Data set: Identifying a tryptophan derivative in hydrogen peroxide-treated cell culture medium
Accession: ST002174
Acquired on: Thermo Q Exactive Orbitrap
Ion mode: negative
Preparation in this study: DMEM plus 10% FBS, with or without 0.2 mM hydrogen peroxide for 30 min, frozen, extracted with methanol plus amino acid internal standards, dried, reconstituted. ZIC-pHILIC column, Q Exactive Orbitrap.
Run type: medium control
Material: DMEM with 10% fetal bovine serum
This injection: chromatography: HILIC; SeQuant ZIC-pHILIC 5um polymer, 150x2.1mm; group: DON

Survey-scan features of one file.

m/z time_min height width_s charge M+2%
171.065 0.11 1.1e5 7 - -
180.989 0.13 1.6e5 6 - -
114.055 0.13 1.6e5 12 - -
281.249 0.13 1.5e5 11 - -
227.201 0.13 1.5e5 8 - -
120.069 0.13 1.4e5 9 - -
142.050 0.13 1.4e5 10 - -
199.076 0.13 1.3e5 6 - -
98.966 0.13 1.2e5 8 - -
136.039 0.13 1.2e5 9 - -
89.036 0.13 1.2e5 8 - -
213.186 0.13 1.0e5 9 - -
118.050 0.13 1.0e5 8 - -
92.046 0.13 1.0e5 8 - -
211.133 0.13 9.7e4 9 - -
131.083 0.13 9.0e4 8 - -
144.066 0.13 7.9e4 11 - -
229.025 0.13 7.8e4 8 - -
108.044 0.13 7.6e4 11 - -
241.217 0.13 7.1e4 8 - -
297.243 0.13 6.9e4 6 - -
104.999 0.13 6.9e4 6 - -
174.098 0.13 6.9e4 8 - -
151.039 0.13 6.7e4 11 - -
150.055 0.13 6.6e4 8 - -
115.052 0.13 6.2e4 6 - -
156.066 0.13 6.0e4 11 - -
269.212 0.13 5.4e4 11 - -
123.008 0.13 5.3e4 14 - -
227.165 0.13 5.3e4 8 - -
141.018 0.13 5.1e4 6 - -
170.081 0.13 4.9e4 6 - -
158.081 0.13 4.9e4 9 - -
154.050 0.13 4.7e4 6 - -
253.217 0.13 4.6e4 9 - -
115.017 0.13 4.3e4 9 - -
147.019 0.13 4.2e4 14 - -
119.034 0.13 3.6e4 7 - -
269.249 0.13 3.6e4 8 - -
149.023 0.13 3.3e4 11 - -
149.060 0.13 2.7e4 9 - -
123.044 0.13 2.6e4 10 - -
197.118 0.13 2.4e4 9 - -
183.077 0.13 2.2e4 6 - -
146.024 0.16 1.3e5 13 - -
162.019 0.16 1.3e5 8 - -
93.017 0.16 1.3e5 6 - -
165.040 0.16 9.0e4 10 - -
146.965 0.16 8.6e4 13 - -
233.154 0.16 6.3e4 16 - -
119.072 0.16 4.8e4 8 - -
128.071 0.16 4.4e4 20 - -
205.159 0.16 4.2e4 27 - -
83.013 0.16 3.9e4 12 - -
239.059 0.16 3.6e4 20 - -
186.157 0.16 3.0e4 11 - -
293.176 0.16 2.4e4 19 - -
264.161 0.16 2.3e4 12 - -
116.927 0.18 1.3e5 13 - -
118.917 0.18 3.6e4 8 - -
163.112 0.18 3.4e4 16 - -
235.953 0.18 2.8e4 25 - -
125.898 0.18 2.5e4 9 - -
94.000 0.21 2.2e4 13 - -
96.984 0.21 1.9e4 13 - -
92.021 0.24 1.7e5 27 - -
93.033 0.24 1.4e5 25 - -
91.005 0.24 4.6e4 13 - -
194.905 0.24 4.2e4 12 - -
93.018 0.26 1.2e5 26 - -
162.959 0.31 1.7e5 54 - -
125.899 0.31 2.9e4 14 - -
125.108 0.31 2.7e4 11 - -
244.906 0.31 2.3e4 25 - -
235.170 0.33 3.6e4 33 - -
91.005 0.33 3.5e4 127 - -
141.923 0.33 3.2e4 170 - -
94.963 0.33 3.2e4 53 - -
106.020 0.35 1.6e5 14 - -
228.931 0.35 7.9e4 140 - -
107.015 0.35 5.7e4 13 - -
173.957 0.35 2.6e4 13 - -
170.996 0.35 2.4e4 27 - -
109.060 0.37 2.9e4 14 - -
294.904 0.37 2.3e4 25 - -
234.932 0.37 1.9e4 19 - -
132.029 0.40 7.0e4 14 - -
140.143 0.40 1.8e4 7 - -
194.939 0.42 4.7e4 136 - -
182.056 0.42 3.1e4 9 - -
83.032 0.42 2.2e4 21 - -
124.014 0.42 2.0e4 11 - -
156.040 0.47 3.3e4 28 - -
159.050 0.49 2.1e4 10 - -
153.041 0.52 5.7e4 28 - -
180.041 0.52 2.1e4 16 - -
105.980 0.55 4.3e4 13 - -
178.098 0.55 2.9e4 34 - -
150.041 0.55 2.5e4 16 - -
91.013 0.55 2.1e4 7 - -
